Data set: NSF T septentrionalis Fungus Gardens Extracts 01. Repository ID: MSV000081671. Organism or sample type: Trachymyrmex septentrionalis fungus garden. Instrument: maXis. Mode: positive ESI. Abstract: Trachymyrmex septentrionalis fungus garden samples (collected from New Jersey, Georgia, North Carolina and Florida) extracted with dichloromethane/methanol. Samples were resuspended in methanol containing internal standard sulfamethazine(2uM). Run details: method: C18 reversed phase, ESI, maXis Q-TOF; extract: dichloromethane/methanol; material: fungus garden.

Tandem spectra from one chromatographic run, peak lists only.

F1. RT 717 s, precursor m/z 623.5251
5-30%: 252.270, 303.235, 333.284, 347.230, 381.270, 383.375, 474.410, 475.408, 483.506, 595.467, 604.262, 620.364, 620.445, 620.663, 621.384, 621.489, 621.575
above 30% of base peak: 623.521

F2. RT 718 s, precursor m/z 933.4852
5-30%: 469.335, 583.168, 593.153, 597.160, 597.203, 598.163, 599.169, 659.164, 929.696, 930.661, 931.556
above 30% of base peak: 595.163, 654.180, 655.189, 656.182, 657.183, 658.180, 933.485

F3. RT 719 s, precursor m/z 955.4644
5-30%: 602.140, 603.146, 603.187, 605.142, 606.155, 632.170, 645.154, 647.151, 674.173, 676.156, 679.160, 680.175, 681.176, 721.019, 955.472
above 30% of base peak: 601.161, 677.174, 678.171

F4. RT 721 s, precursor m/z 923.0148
5-30%: 203.182, 325.089, 379.140, 503.236, 579.216, 609.219, 640.236, 721.527, 794.570, 797.617, 832.559, 876.629, 892.131, 920.580
above 30% of base peak: 362.158, 919.558, 920.542, 923.015

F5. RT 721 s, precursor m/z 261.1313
5-30%: 191.061, 246.908, 259.179
above 30% of base peak: 261.132

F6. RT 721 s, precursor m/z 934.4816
5-30%: 593.159, 595.201, 596.173, 597.172, 598.180, 622.152, 659.180, 661.228, 805.587, 932.704
above 30% of base peak: 595.163, 654.179, 655.185, 656.184, 657.183, 658.178, 932.473, 934.489

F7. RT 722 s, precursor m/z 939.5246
5-30%: 535.232, 573.212, 598.184, 617.237, 659.174, 660.189, 661.227, 835.532, 837.516, 935.732, 937.496
above 30% of base peak: 597.166, 656.183, 657.182, 658.177, 813.533, 814.542, 936.464

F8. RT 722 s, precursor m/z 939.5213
5-30%: 599.171
above 30% of base peak: 491.241, 535.230, 585.208, 598.168, 643.213, 657.184, 658.181, 659.198, 660.184, 661.233, 813.530, 814.538, 815.541, 835.517, 936.482, 937.482, 939.525

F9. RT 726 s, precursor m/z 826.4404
below 5%: 245.224, 280.204, 280.265, 307.261, 322.133, 340.130, 361.187, 599.463, 599.495, 628.605, 647.596, 767.483, 823.696
5-30%: 262.252, 480.329, 823.487, 824.481
above 30% of base peak: 826.439

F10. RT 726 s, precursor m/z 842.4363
below 5%: 579.288, 610.308, 727.371, 824.437, 826.421
5-30%: 244.111, 353.271, 583.244, 613.472, 615.495, 615.546, 616.504, 839.488, 840.458, 840.496, 840.552, 840.625
above 30% of base peak: 842.437

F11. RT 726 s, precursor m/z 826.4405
below 5%: 219.050, 223.094, 263.240, 265.158, 319.234, 391.288, 480.327, 629.612, 630.608, 667.547, 758.469, 823.696, 824.613
5-30%: 262.253, 628.602, 823.472, 824.484
above 30% of base peak: 826.440

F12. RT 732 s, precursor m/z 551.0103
above 30% of base peak: 170.934, 193.120, 330.979, 365.783, 368.456, 394.464, 415.982, 437.979, 441.509, 462.961, 463.903, 469.491, 472.980, 475.488, 478.688, 531.430, 548.288, 549.506

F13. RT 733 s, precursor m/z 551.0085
above 30% of base peak: 222.149, 252.070, 253.042, 290.945, 309.942, 352.049, 359.976, 367.443, 376.049, 394.474, 438.112, 444.084, 472.570, 511.469, 517.219, 527.710, 527.987, 533.354

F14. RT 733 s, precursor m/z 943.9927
5-30%: 257.224, 271.133, 281.252, 344.097, 598.727, 604.196, 646.338, 652.749, 728.745, 729.631, 746.608, 814.425, 842.647, 928.518, 937.345, 937.648, 942.482
above 30% of base peak: 943.992

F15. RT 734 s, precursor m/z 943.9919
5-30%: 261.222, 298.105, 492.136, 498.119, 578.708, 582.410, 643.241, 688.319, 699.379, 711.567, 806.953, 839.920, 843.691, 850.200, 854.468, 918.006, 937.290
above 30% of base peak: 943.986

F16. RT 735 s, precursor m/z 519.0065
above 30% of base peak: 170.995, 251.047, 256.968, 350.171, 369.456, 395.488, 401.767, 414.464, 424.475, 433.941, 440.744, 442.487, 451.492, 466.439, 476.190, 480.484, 490.921, 498.890

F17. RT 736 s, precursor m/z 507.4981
above 30% of base peak: 250.939, 265.293, 315.005, 315.932, 334.847, 362.764, 376.720, 392.287, 395.484, 409.959, 417.809, 424.479, 433.487, 441.509, 442.484, 444.485, 487.488, 497.109

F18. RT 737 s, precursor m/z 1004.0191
5-30%: 186.968, 217.879, 232.924, 322.962, 561.258, 624.351, 641.910, 663.294, 665.363, 722.012, 740.743, 804.183, 824.319, 834.052, 944.990, 945.145, 997.942
above 30% of base peak: 943.997

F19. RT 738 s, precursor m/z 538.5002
above 30% of base peak: 258.909, 270.061, 340.223, 347.141, 358.941, 376.769, 379.376, 386.753, 390.905, 393.857, 394.734, 419.222, 421.948, 448.027, 450.478, 451.494, 460.069, 473.262

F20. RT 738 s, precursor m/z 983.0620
5-30%: 230.884, 262.931, 323.927, 333.008, 478.248, 512.719, 546.821, 667.372, 746.074, 794.566, 824.760, 834.488, 868.942, 916.281, 921.926, 923.019, 943.971
above 30% of base peak: 922.015

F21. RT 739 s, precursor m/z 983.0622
5-30%: 214.924, 264.918, 291.967, 308.926, 339.861, 369.159, 435.807, 461.778, 463.142, 539.373, 721.590, 780.341, 789.698, 893.781, 909.620, 944.014
above 30% of base peak: 922.011, 923.025

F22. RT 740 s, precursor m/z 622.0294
5-30%: 239.090, 313.050, 335.721, 340.189, 344.993, 350.965, 351.965, 400.712, 423.194, 468.416, 473.762, 479.956, 493.132, 499.744, 539.997, 558.006, 558.064
above 30% of base peak: 622.029

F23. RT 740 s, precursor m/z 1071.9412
5-30%: 772.846, 776.447, 778.628, 780.661, 787.284, 843.650, 865.497, 922.036, 943.976, 993.961, 1069.990
above 30% of base peak: 1011.916, 1012.921, 1013.903, 1029.909, 1029.946, 1031.950, 1047.923

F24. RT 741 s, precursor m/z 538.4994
above 30% of base peak: 206.186, 233.007, 263.051, 323.828, 330.956, 351.303, 352.902, 412.859, 419.224, 419.738, 431.493, 462.446, 471.976, 474.927, 478.871, 481.774, 512.727, 518.760

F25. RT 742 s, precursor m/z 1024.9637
5-30%: 281.098, 348.955, 401.144, 752.018, 789.928, 834.001, 859.162, 885.501, 902.479, 920.395, 921.996, 922.039, 985.965, 1003.938, 1004.945, 1011.918
above 30% of base peak: 983.935, 1001.941

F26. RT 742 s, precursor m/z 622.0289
5-30%: 234.922, 248.042, 302.822, 320.826, 370.842, 393.966, 414.936, 428.232, 433.702, 455.997, 461.659, 474.217, 523.224, 540.014, 541.007, 542.331, 553.221
above 30% of base peak: 622.031

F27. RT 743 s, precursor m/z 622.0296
5-30%: 224.034, 255.025, 267.077, 302.817, 358.906, 395.747, 412.227, 421.651, 432.760, 454.787, 457.732, 486.334, 487.737, 514.247, 540.014, 544.183, 620.492
above 30% of base peak: 622.033

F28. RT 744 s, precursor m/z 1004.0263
below 5%: 290.927, 748.193, 790.592, 823.061, 857.427
5-30%: 235.893, 462.061, 519.378, 622.052, 678.007, 776.932, 807.055, 916.346, 922.007, 922.053, 944.995, 971.363
above 30% of base peak: 943.986

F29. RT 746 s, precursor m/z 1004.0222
below 5%: 436.261, 586.045, 672.754, 682.599, 783.397, 784.657, 917.906, 1001.935
5-30%: 446.311, 492.848, 549.602, 711.757, 716.775, 774.471, 782.852, 922.035, 944.998
above 30% of base peak: 943.991

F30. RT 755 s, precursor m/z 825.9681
5-30%: 250.978, 355.019, 395.960, 406.931, 460.843, 508.867, 532.659, 564.987, 598.671, 621.936, 627.210, 633.705, 659.215, 665.993, 672.942, 693.974, 697.714
above 30% of base peak: 825.963

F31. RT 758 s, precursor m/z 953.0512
5-30%: 416.956, 433.988, 468.972, 555.617, 612.896, 684.939, 686.844, 758.822, 759.168, 773.991, 786.608, 791.758, 811.470, 825.883, 840.817, 851.983, 923.029
above 30% of base peak: 922.016

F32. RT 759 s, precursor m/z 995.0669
5-30%: 396.389, 446.301, 540.877, 687.719, 688.884, 692.818, 732.763, 743.112, 748.179, 766.647, 790.994, 813.705, 823.182, 826.646, 898.189, 936.012
above 30% of base peak: 922.012, 923.011

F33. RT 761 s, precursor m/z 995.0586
5-30%: 320.821, 424.947, 441.972, 531.509, 562.718, 661.017, 709.682, 714.909, 719.465, 724.741, 758.852, 780.596, 791.795, 886.753, 910.554, 922.130, 923.007
above 30% of base peak: 922.011

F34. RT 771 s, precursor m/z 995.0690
5-30%: 476.887, 551.061, 561.798, 646.176, 671.828, 678.714, 700.707, 714.006, 762.807, 790.004, 811.235, 823.913, 910.990, 912.973, 914.158, 922.088
above 30% of base peak: 922.010, 923.026

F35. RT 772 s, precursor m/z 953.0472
5-30%: 337.108, 385.048, 397.974, 451.493, 467.115, 568.825, 620.741, 624.792, 640.999, 698.721, 704.948, 744.132, 789.971, 798.699, 857.275, 923.034, 942.489
above 30% of base peak: 922.011

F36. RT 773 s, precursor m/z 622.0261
below 5%: 549.844, 557.476
5-30%: 283.821, 303.003, 316.943, 343.938, 356.949, 364.981, 408.381, 410.957, 442.882, 452.911, 475.986, 540.007, 551.864, 554.272, 558.010
above 30% of base peak: 622.026

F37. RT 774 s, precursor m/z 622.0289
below 5%: 309.861, 426.858, 477.883, 478.844, 529.857
5-30%: 331.952, 347.973, 354.954, 357.914, 398.061, 400.894, 403.772, 451.491, 471.982, 540.005, 540.994, 558.004
above 30% of base peak: 622.031

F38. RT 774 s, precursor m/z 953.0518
5-30%: 419.383, 546.825, 629.799, 656.527, 656.757, 658.720, 691.310, 695.660, 701.429, 710.725, 731.303, 748.970, 750.995, 797.119, 858.973, 884.731, 923.019
above 30% of base peak: 922.014

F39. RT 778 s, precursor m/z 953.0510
5-30%: 233.979, 339.980, 352.972, 495.163, 503.884, 506.856, 518.879, 543.370, 607.655, 619.866, 619.981, 642.835, 672.908, 752.325, 806.826, 857.195, 942.029
above 30% of base peak: 922.012

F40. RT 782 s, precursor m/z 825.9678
5-30%: 384.947, 438.873, 461.829, 478.203, 481.876, 529.891, 533.828, 560.782, 566.987, 578.825, 614.920, 635.741, 640.829, 649.803, 657.902, 694.018, 730.686
above 30% of base peak: 825.959

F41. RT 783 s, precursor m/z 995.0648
below 5%: 530.924
5-30%: 360.969, 403.083, 500.918, 562.744, 586.911, 644.847, 656.682, 675.866, 686.879, 691.770, 713.215, 758.546, 821.619, 840.437, 924.017
above 30% of base peak: 922.004, 923.012

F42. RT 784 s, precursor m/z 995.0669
below 5%: 465.045, 716.409
5-30%: 211.132, 236.997, 470.917, 531.041, 554.667, 577.816, 657.650, 733.546, 756.084, 763.039, 789.988, 837.631, 905.971, 923.009, 943.992
above 30% of base peak: 922.006

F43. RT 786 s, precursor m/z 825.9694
5-30%: 347.990, 380.984, 493.988, 523.915, 524.972, 526.338, 557.851, 567.777, 593.727, 595.008, 640.873, 670.810, 680.464, 695.761, 748.822, 772.631, 822.017
above 30% of base peak: 825.965

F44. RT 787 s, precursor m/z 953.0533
5-30%: 270.138, 285.948, 350.047, 390.991, 426.014, 469.324, 474.831, 600.939, 682.846, 708.979, 737.825, 841.759, 875.968, 876.601, 922.174, 923.000, 924.006
above 30% of base peak: 922.006

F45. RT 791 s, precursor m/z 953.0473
5-30%: 360.712, 386.469, 432.984, 442.497, 448.898, 460.518, 461.111, 494.816, 505.849, 575.954, 591.703, 674.729, 742.675, 745.439, 778.841, 920.880
above 30% of base peak: 922.023, 923.009

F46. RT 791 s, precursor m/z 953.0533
5-30%: 339.212, 371.945, 442.497, 537.011, 607.941, 668.647, 676.439, 682.783, 720.753, 764.920, 787.870, 805.711, 863.278, 877.796, 923.049, 923.108, 924.019
above 30% of base peak: 922.005

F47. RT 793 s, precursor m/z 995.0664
below 5%: 922.324
5-30%: 426.406, 452.467, 486.902, 714.707, 728.705, 767.043, 769.912, 775.755, 779.784, 786.768, 814.819, 828.721, 840.783, 921.262, 923.017, 924.015
above 30% of base peak: 922.010

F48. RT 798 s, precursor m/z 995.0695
5-30%: 390.901, 466.865, 541.516, 702.692, 739.745, 741.862, 775.108, 779.010, 779.622, 792.728, 815.911, 826.127, 837.559, 841.870, 905.678, 922.714
above 30% of base peak: 922.006, 923.008

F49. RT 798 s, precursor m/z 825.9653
5-30%: 223.121, 255.059, 402.875, 422.909, 441.965, 497.432, 503.285, 506.897, 546.423, 554.826, 566.820, 598.733, 612.287, 693.957, 715.704, 733.545, 822.016
above 30% of base peak: 825.974

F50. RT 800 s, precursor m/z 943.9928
below 5%: 648.716, 658.936, 667.281, 720.866
5-30%: 329.099, 353.903, 359.982, 363.101, 371.974, 388.427, 561.041, 643.376, 666.041, 697.776, 757.993, 793.044, 799.175
above 30% of base peak: 943.993

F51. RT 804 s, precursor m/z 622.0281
below 5%: 197.985, 345.878, 371.736, 402.904, 413.979, 434.964, 503.808, 524.214, 540.978
5-30%: 247.934, 350.364, 360.926, 477.991, 490.794, 504.147, 540.020, 555.552
above 30% of base peak: 622.023

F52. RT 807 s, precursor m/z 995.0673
below 5%: 628.708
5-30%: 263.119, 324.990, 361.067, 365.006, 420.505, 468.994, 469.322, 628.949, 713.725, 747.967, 767.867, 780.880, 795.909, 848.710, 923.009, 923.067
above 30% of base peak: 922.009

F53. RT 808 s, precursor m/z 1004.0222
5-30%: 245.152, 278.078, 350.875, 540.013, 551.958, 628.821, 669.846, 714.856, 746.708, 747.752, 769.105, 770.802, 790.992, 830.950, 922.017, 925.740
above 30% of base peak: 944.004, 944.985

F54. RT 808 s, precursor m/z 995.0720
5-30%: 252.075, 378.980, 406.896, 425.497, 434.962, 439.448, 448.855, 522.881, 566.948, 754.730, 790.005, 814.839, 887.572, 922.105, 925.027, 936.021
above 30% of base peak: 922.013, 923.001

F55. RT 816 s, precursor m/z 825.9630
below 5%: 300.007
5-30%: 187.064, 236.998, 237.110, 455.879, 569.260, 570.909, 607.786, 638.874, 641.258, 644.756, 645.793, 680.141, 694.022, 695.961, 720.732, 735.918
above 30% of base peak: 825.969

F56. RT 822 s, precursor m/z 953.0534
5-30%: 397.891, 433.218, 458.425, 499.011, 525.968, 546.804, 575.981, 643.727, 661.147, 669.631, 698.645, 752.892, 756.799, 808.762, 903.015, 921.919, 923.026
above 30% of base peak: 922.012

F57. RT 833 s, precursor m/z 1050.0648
5-30%: 587.760, 661.785, 744.744, 767.795, 778.831, 907.954, 912.524, 915.983, 923.020, 946.259, 959.938, 1004.319, 1005.978, 1011.954, 1023.966, 1047.938, 1048.008
above 30% of base peak: 921.998

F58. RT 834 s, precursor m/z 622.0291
5-30%: 191.956, 280.954, 287.952, 318.999, 353.948, 370.966, 440.914, 460.864, 471.774, 474.928, 475.981, 477.991, 483.843, 541.021, 558.065, 558.107
above 30% of base peak: 540.010, 622.031

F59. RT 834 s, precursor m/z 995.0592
5-30%: 194.108, 294.180, 606.843, 624.785, 667.157, 670.914, 716.109, 743.401, 750.793, 756.822, 786.882, 825.966, 886.701, 921.935, 923.012, 924.020, 955.978
above 30% of base peak: 922.021

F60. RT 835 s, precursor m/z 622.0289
5-30%: 185.025, 337.036, 380.763, 394.049, 394.953, 410.801, 420.886, 434.004, 434.800, 442.492, 446.891, 448.786, 466.709, 477.985, 494.907, 506.927, 540.002
above 30% of base peak: 622.030
